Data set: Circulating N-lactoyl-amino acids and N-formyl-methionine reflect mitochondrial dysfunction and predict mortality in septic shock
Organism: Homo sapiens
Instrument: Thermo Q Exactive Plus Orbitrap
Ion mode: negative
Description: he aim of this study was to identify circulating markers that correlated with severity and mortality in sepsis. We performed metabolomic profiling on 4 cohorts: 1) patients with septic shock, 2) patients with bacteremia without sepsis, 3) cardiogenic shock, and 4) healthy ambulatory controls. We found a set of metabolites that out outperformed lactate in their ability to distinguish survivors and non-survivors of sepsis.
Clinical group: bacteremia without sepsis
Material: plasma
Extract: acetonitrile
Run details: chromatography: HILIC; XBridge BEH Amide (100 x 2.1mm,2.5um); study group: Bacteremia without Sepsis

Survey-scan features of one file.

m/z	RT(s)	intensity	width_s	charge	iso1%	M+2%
286.017	281	9.1e4	6	-	-	-
321.994	281	6.7e4	5	-	-	-
261.973	281	4.6e4	5	-	-	-
335.079	281	4.6e4	10	-	-	-
134.895	283	5.9e5	7	-	-	-
204.014	283	5.0e5	7	1	7	-
336.658	283	1.2e5	7	2	35	-
469.056	283	1.2e5	6	-	-	-
266.014	283	1.2e5	6	-	-	-
504.132	283	8.4e4	6	-	-	-
338.060	283	8.3e4	13	-	-	-
245.034	283	6.6e4	10	-	-	-
346.038	283	6.1e4	6	-	-	-
244.006	283	4.2e4	6	-	-	-
142.087	284	2.6e5	6	-	-	-
226.058	284	1.7e5	8	-	-	-
269.060	284	1.2e5	8	-	-	-
267.010	284	1.0e5	9	-	-	-
330.040	284	8.3e4	9	-	-	-
287.041	284	6.6e4	6	-	-	-
409.035	284	6.6e4	6	-	-	-
189.077	284	6.5e4	6	-	-	-
376.063	284	6.1e4	8	-	-	-
201.113	284	3.3e4	8	-	-	-
356.099	285	5.7e5	6	1	20	-
239.991	285	5.2e5	12	1	7	33
182.113	285	3.6e5	12	-	-	-
181.953	285	2.0e5	13	-	-	-
445.012	285	1.9e5	9	-	-	-
608.049	285	1.6e5	7	-	-	-
305.039	285	1.6e5	7	-	-	-
797.096	285	1.6e5	6	1	27	-
182.017	285	8.8e4	6	-	-	-
403.122	285	8.7e4	6	-	-	-
447.009	285	6.5e4	8	-	-	-
198.023	285	5.8e4	7	-	-	-
199.098	285	5.8e4	8	-	-	-
813.069	285	5.1e4	5	-	-	-
207.018	285	4.8e4	6	-	-	-
325.077	285	4.5e4	11	-	-	-
199.072	285	4.3e4	17	-	-	-
526.130	285	4.2e4	5	-	-	-
297.950	285	3.8e4	7	-	-	-
460.985	285	3.7e4	7	-	-	-
120.057	285	3.4e4	11	-	-	-
222.135	286	6.7e5	9	1	8	-
365.071	286	5.8e5	8	1	12	-
111.031	286	3.5e5	9	-	-	-
673.193	286	3.5e5	6	1	24	-
322.066	286	2.9e5	7	-	-	-
214.102	286	2.6e5	7	-	-	-
403.027	286	2.4e5	8	-	-	-
327.066	286	2.3e5	7	-	-	-
397.116	286	1.9e5	9	-	-	-
163.040	286	1.6e5	7	-	-	-
343.188	286	1.0e5	5	-	-	-
561.121	286	9.8e4	7	-	-	-
590.110	286	8.9e4	5	-	-	-
332.080	286	7.9e4	15	-	-	-
106.044	286	7.8e4	6	-	-	-
383.123	286	7.6e4	5	-	-	-
107.050	286	7.2e4	6	-	-	-
93.035	286	5.7e4	11	-	-	-
202.049	286	5.5e4	6	-	-	-
281.957	286	5.4e4	9	-	-	-
119.050	286	5.3e4	5	-	-	-
396.119	286	5.2e4	18	-	-	-
373.044	286	4.6e4	7	-	-	-
242.985	286	4.0e4	26	-	-	-
467.091	286	3.7e4	5	-	-	-
385.088	287	3.9e5	6	1	18	-
360.130	287	3.7e5	6	1	22	-
122.000	287	3.6e5	9	-	-	-
262.070	287	3.4e5	6	-	-	-
112.015	287	3.0e5	12	-	-	-
264.035	287	3.0e5	13	1	8	-
541.265	287	2.1e5	6	1	32	-
140.023	287	2.0e5	9	-	-	-
122.025	287	1.3e5	19	-	-	-
238.025	287	1.1e5	7	-	-	-
410.148	287	8.1e4	4	-	-	-
148.041	287	7.0e4	24	-	-	-
208.062	287	7.0e4	5	-	-	-
278.044	287	3.4e4	5	-	-	-
736.131	288	2.3e5	6	-	-	-
217.083	288	2.3e5	7	-	-	-
166.003	288	2.0e5	11	-	-	-
612.228	288	1.5e5	5	-	-	-
324.073	288	1.0e5	9	-	-	-
351.075	288	8.1e4	9	-	-	-
118.918	288	7.7e4	16	-	-	-
136.040	288	6.2e4	15	-	-	-
276.077	288	5.4e4	14	-	-	-
547.083	288	5.3e4	5	-	-	-
244.094	288	4.8e4	6	-	-	-
164.035	288	3.6e4	18	-	-	-
97.018	288	3.5e4	6	-	-	-
531.109	290	7.8e5	7	1	17	-
277.074	290	2.3e5	14	-	-	-
463.136	290	1.6e5	5	-	-	-
236.060	290	1.1e5	6	-	-	-
280.084	290	1.1e5	12	-	-	-
88.988	290	6.8e4	8	-	-	-
691.139	290	6.0e4	5	-	-	-
263.018	290	5.4e4	11	-	-	-
506.152	291	5.4e5	6	1	24	-
150.056	291	5.2e5	7	-	-	-
675.166	291	5.0e5	5	1	31	-
513.141	291	3.7e5	7	-	-	-
389.084	291	3.1e5	6	-	-	-
182.114	291	2.6e5	5	-	-	-
362.065	291	2.4e5	6	-	-	-
426.014	291	2.2e5	5	-	-	-
384.047	291	1.7e5	7	-	-	-
189.088	291	1.7e5	7	-	-	-
175.025	291	1.6e5	8	-	-	-
200.986	291	1.2e5	9	-	-	-
504.136	291	1.1e5	5	-	-	-
152.996	291	9.3e4	6	-	-	-
364.062	291	7.8e4	5	-	-	-
379.069	291	7.2e4	12	-	-	-
200.969	291	6.7e4	6	-	-	-
253.083	291	4.5e4	7	-	-	-
220.971	291	3.9e4	15	-	-	-
171.020	291	3.5e4	30	-	-	-
473.085	292	7.8e5	6	1	19	-
296.135	292	6.3e5	6	1	10	-
198.075	292	5.5e5	7	1	9	-
348.070	292	4.0e5	7	1	19	-
144.067	292	3.2e5	6	-	-	-
483.148	292	3.1e5	6	-	-	-
134.028	292	2.0e5	6	-	-	-
678.106	292	1.5e5	6	-	-	-
278.982	292	1.5e5	12	-	-	-
204.088	292	1.1e5	11	-	-	-
194.906	292	1.1e5	12	-	-	-
473.141	292	9.9e4	5	-	-	-
188.093	292	8.2e4	5	-	-	-
212.953	292	7.3e4	5	-	-	-
217.038	292	7.3e4	12	-	-	-
135.971	292	4.9e4	37	-	-	-
115.004	292	4.8e4	18	-	-	-
132.868	292	4.6e4	13	-	-	-
181.000	292	4.0e4	12	-	-	-
199.007	292	4.0e4	7	-	-	-
79.957	293	4.5e5	5	-	-	-
227.961	293	4.2e5	6	-	-	-
74.025	293	3.7e5	6	-	-	-
326.109	293	2.7e5	11	-	-	-
189.040	293	2.6e5	7	-	-	-
339.092	293	1.8e5	13	-	-	-
333.057	293	1.8e5	7	-	-	-
186.089	293	1.6e5	7	-	-	-
104.036	293	1.5e5	7	-	-	-
156.064	293	1.0e5	7	-	-	-
377.097	293	9.8e4	5	-	-	-
84.046	293	7.2e4	9	-	-	-
343.995	293	5.9e4	11	-	-	-
206.961	293	5.4e4	5	-	-	-
279.060	293	4.9e4	5	-	-	-
197.082	293	3.4e4	7	-	-	-
329.029	294	7.0e5	7	1	8	-
249.022	294	6.8e5	5	-	-	-
281.068	294	4.8e5	6	-	-	-
156.053	294	3.1e5	15	-	-	-
275.032	294	2.7e5	6	-	-	-
210.039	294	2.4e5	8	-	-	-
417.155	294	2.3e5	5	-	-	-
307.047	294	2.1e5	6	-	-	-
418.001	294	2.0e5	5	-	-	-
125.007	294	1.9e5	5	-	-	-
273.000	294	1.6e5	6	-	-	-
174.077	294	1.6e5	8	-	-	-
337.095	294	1.4e5	12	-	-	-
150.017	294	1.3e5	7	-	-	-
286.978	294	1.2e5	6	-	-	-
185.994	294	1.2e5	8	-	-	-
365.089	294	9.7e4	14	-	-	-
285.095	294	9.5e4	7	-	-	-
534.050	294	9.4e4	7	-	-	-
310.115	294	7.5e4	9	-	-	-
475.180	294	7.1e4	5	-	-	-
229.083	294	4.8e4	5	-	-	-
187.991	294	4.2e4	6	-	-	-
255.088	296	6.2e5	9	1	17	-
298.160	296	4.6e5	12	-	-	-
356.115	296	1.9e5	5	-	-	-
476.025	296	1.8e5	6	-	-	-
369.121	296	1.3e5	8	-	-	-
334.095	296	1.1e5	9	-	-	-
164.000	296	1.0e5	6	-	-	-
338.110	296	8.6e4	7	-	-	-
125.005	296	8.2e4	8	-	-	-
174.105	296	6.7e4	7	-	-	-
178.037	296	4.6e4	9	-	-	-
357.111	297	6.6e5	6	-	-	-
206.010	297	3.0e5	9	-	-	-
181.966	297	3.0e5	8	-	-	-
192.030	297	2.1e5	9	-	-	-
183.963	297	1.1e5	7	-	-	-
208.985	297	1.0e5	6	-	-	-
230.067	297	9.7e4	6	-	-	-
208.935	297	4.1e4	8	-	-	-
292.073	298	3.4e5	5	-	-	-
231.099	298	3.4e5	12	-	-	-
301.057	298	1.8e5	8	-	-	-
92.928	298	1.4e5	5	-	-	-
334.082	298	7.1e4	7	-	-	-
194.026	298	6.9e4	9	-	-	-
124.002	299	2.1e5	55	-	-	-
132.946	299	5.0e4	26	-	-	-
245.043	300	7.4e5	8	1	8	34
116.973	300	3.6e5	7	-	-	-
213.114	300	1.6e5	6	-	-	-
123.056	300	1.6e5	11	-	-	-
118.970	300	1.3e5	5	-	-	-
128.072	301	6.0e5	7	-	-	-
261.029	301	5.1e5	8	-	-	-
291.103	301	3.8e5	8	-	-	-
340.125	301	3.3e5	6	-	-	-
355.146	301	3.0e5	6	-	-	-
172.098	301	2.6e5	13	-	-	-
472.204	301	1.2e5	6	-	-	-
78.986	301	1.1e5	6	-	-	-
286.017	301	7.4e4	8	-	-	-
90.010	301	6.7e4	52	-	-	-
314.119	303	6.5e5	9	-	-	-
111.020	303	6.1e5	8	-	-	-
304.071	303	6.0e5	8	1	13	-
187.073	303	5.7e5	5	-	-	-
364.162	303	5.4e5	9	-	-	-
248.072	303	4.9e5	16	-	-	-
130.051	303	3.8e5	23	-	-	-
305.023	303	2.8e5	9	-	-	-
326.146	303	2.7e5	7	-	-	-
308.135	303	2.3e5	6	-	-	-
203.067	303	1.4e5	6	-	-	-
124.003	303	1.3e5	11	-	-	-
253.081	303	1.3e5	6	-	-	-
173.093	303	1.2e5	15	-	-	-
259.013	304	6.1e5	6	-	-	-
356.102	304	5.0e5	5	1	34	-
176.039	304	4.9e5	6	-	-	-
366.151	304	4.8e5	8	-	-	-
219.046	304	4.5e5	7	-	-	-
217.019	304	4.1e5	14	-	-	-
296.135	304	3.9e5	9	-	-	-
185.057	304	3.7e5	6	-	-	-
217.021	304	2.9e5	12	-	-	-
370.182	304	2.7e5	8	-	-	-
113.020	304	2.5e5	12	-	-	-
299.136	304	2.4e5	6	-	-	-
259.077	304	2.3e5	14	-	-	-
199.098	304	2.0e5	7	-	-	-
310.091	304	1.7e5	8	-	-	-
328.107	304	1.7e5	7	-	-	-
160.025	304	1.7e5	5	-	-	-
112.040	304	1.5e5	22	-	-	-
216.926	304	1.4e5	5	-	-	-
353.120	304	1.3e5	7	-	-	-
269.060	304	1.3e5	7	-	-	-
280.086	304	1.0e5	5	-	-	-
176.056	304	1.0e5	6	-	-	-
87.020	304	8.8e4	7	-	-	-
253.057	305	7.3e5	14	-	-	-
89.027	305	6.4e5	10	-	-	-
404.708	305	6.3e5	6	-	-	-
272.098	305	4.4e5	13	-	-	-
178.978	305	3.8e5	8	-	-	-
394.136	305	3.1e5	10	-	-	-
119.040	305	2.7e5	10	-	-	-
264.088	305	2.4e5	5	-	-	-
225.055	305	2.4e5	15	-	-	-
119.030	305	2.0e5	5	-	-	-
84.009	305	2.0e5	12	-	-	-
313.115	305	1.8e5	7	-	-	-
217.136	305	1.7e5	14	-	-	-
243.062	305	1.7e5	13	-	-	-
86.001	305	1.7e5	6	-	-	-
344.135	305	1.5e5	13	-	-	-
228.099	305	1.2e5	5	-	-	-
327.101	305	9.3e4	10	-	-	-
133.051	306	7.2e5	5	-	-	-
543.281	306	7.2e5	7	-	-	-
491.729	306	5.6e5	7	2	61	-
145.062	306	4.7e5	9	-	-	-
494.739	306	4.3e5	6	-	-	-
305.119	306	3.8e5	7	-	-	-
112.986	306	3.7e5	13	-	-	-
81.035	306	3.5e5	12	-	-	-
182.997	306	3.2e5	7	-	-	-
624.339	306	3.2e5	7	-	-	-
325.125	306	3.1e5	6	-	-	-
143.023	306	2.7e5	10	-	-	-
318.114	306	2.6e5	9	-	-	-
506.151	306	2.1e5	13	-	-	-
307.084	306	2.0e5	12	-	-	-
110.045	306	1.7e5	12	-	-	-
171.028	306	1.6e5	9	-	-	-
172.073	306	1.4e5	13	-	-	-
226.057	306	1.2e5	10	-	-	-
174.060	306	9.4e4	7	-	-	-
237.092	307	8.0e5	7	-	-	-
193.072	307	5.7e5	10	-	-	-
216.099	307	5.6e5	3	-	-	-
485.167	307	5.5e5	7	-	-	-
127.001	307	4.0e5	14	-	-	-
86.025	307	3.3e5	9	-	-	-
158.046	307	2.4e5	7	-	-	-
249.062	307	2.1e5	8	-	-	-
227.079	307	1.6e5	12	-	-	-
293.176	307	1.5e5	17	-	-	-
118.046	307	1.3e5	7	-	-	-
128.005	307	1.3e5	9	-	-	-
124.040	307	1.2e5	54	-	-	-
197.082	308	6.1e5	6	-	-	-
339.141	308	5.0e5	8	-	-	-
88.041	308	4.6e5	6	-	-	-
76.040	308	4.4e5	13	-	-	-
113.028	308	3.9e5	12	-	-	-
214.927	308	3.5e5	17	-	-	-
185.067	308	3.5e5	7	-	-	-
317.129	308	3.2e5	6	-	-	-
171.066	308	3.1e5	6	-	-	-
321.081	308	3.0e5	16	-	-	-
156.027	308	2.7e5	9	-	-	-
407.096	308	2.1e5	9	-	-	-
153.059	308	1.6e5	9	-	-	-
86.052	308	1.5e5	9	-	-	-
99.020	308	1.3e5	105	-	-	-
205.052	308	1.3e5	17	-	-	-
218.040	308	1.2e5	12	-	-	-
190.054	310	4.5e5	6	-	-	-
77.016	310	3.0e5	14	-	-	-
490.160	310	2.8e5	5	-	-	-
120.045	310	2.2e5	7	-	-	-
120.057	310	2.1e5	14	-	-	-
169.070	310	1.5e5	13	-	-	-
113.993	310	1.3e5	10	-	-	-
267.080	310	1.3e5	12	-	-	-
178.072	310	1.3e5	13	-	-	-
193.035	310	1.3e5	21	-	-	-
278.118	310	1.2e5	10	-	-	-
94.030	310	1.0e5	21	-	-	-
567.318	310	1.0e5	6	-	-	-
371.160	311	7.7e5	12	-	-	-
148.052	311	6.8e5	12	-	-	-
99.046	311	6.8e5	12	-	-	-
439.161	311	6.6e5	6	-	-	-
112.017	311	6.5e5	12	-	-	-
547.169	311	6.0e5	12	1	19	-
104.035	311	5.9e5	13	-	-	-
122.045	311	5.6e5	12	-	-	-
107.035	311	4.9e5	12	-	-	-
261.059	311	4.4e5	12	-	-	-
87.045	311	4.2e5	13	-	-	-
364.137	311	3.9e5	10	-	-	-
275.108	311	3.5e5	12	-	-	-
121.039	311	3.4e5	12	-	-	-
231.082	311	3.4e5	13	-	-	-
271.067	311	3.1e5	10	-	-	-
91.004	311	2.7e5	12	-	-	-
401.076	311	2.7e5	12	-	-	-
204.051	311	2.5e5	9	-	-	-
94.039	311	2.3e5	13	-	-	-
171.041	311	2.2e5	7	-	-	-
459.151	311	2.1e5	7	-	-	-
264.073	311	2.1e5	12	-	-	-
110.025	311	1.9e5	10	-	-	-
201.038	311	1.9e5	12	-	-	-
96.009	311	1.7e5	79	-	-	-
216.923	311	1.3e5	9	-	-	-
226.083	311	1.2e5	13	-	-	-
114.992	311	1.2e5	7	-	-	-
370.156	311	1.1e5	8	-	-	-
254.060	311	9.8e4	7	-	-	-
541.265	311	9.8e4	6	-	-	-
178.048	311	8.5e4	8	-	-	-
282.085	312	7.9e5	8	-	-	-
183.070	312	6.8e5	10	-	-	-
227.087	312	6.7e5	14	-	-	-
89.028	312	5.8e5	7	-	-	-
244.094	312	5.5e5	12	-	-	-
129.019	312	5.3e5	27	-	-	-
88.012	312	4.4e5	13	-	-	-
329.109	312	4.4e5	8	-	-	-
135.023	312	4.0e5	8	-	-	-
378.150	312	2.6e5	15	-	-	-
71.016	312	2.6e5	7	-	-	-
141.019	312	2.6e5	13	-	-	-
207.051	312	2.6e5	13	-	-	-
133.014	312	2.6e5	15	-	-	-
111.009	312	2.5e5	15	-	-	-
135.012	312	2.2e5	6	-	-	-
121.033	312	1.8e5	10	-	-	-
89.029	312	1.8e5	10	-	-	-
368.049	312	1.7e5	7	-	-	-
247.101	312	1.6e5	13	-	-	-
183.061	312	1.5e5	14	-	-	-
91.059	312	1.2e5	8	-	-	-
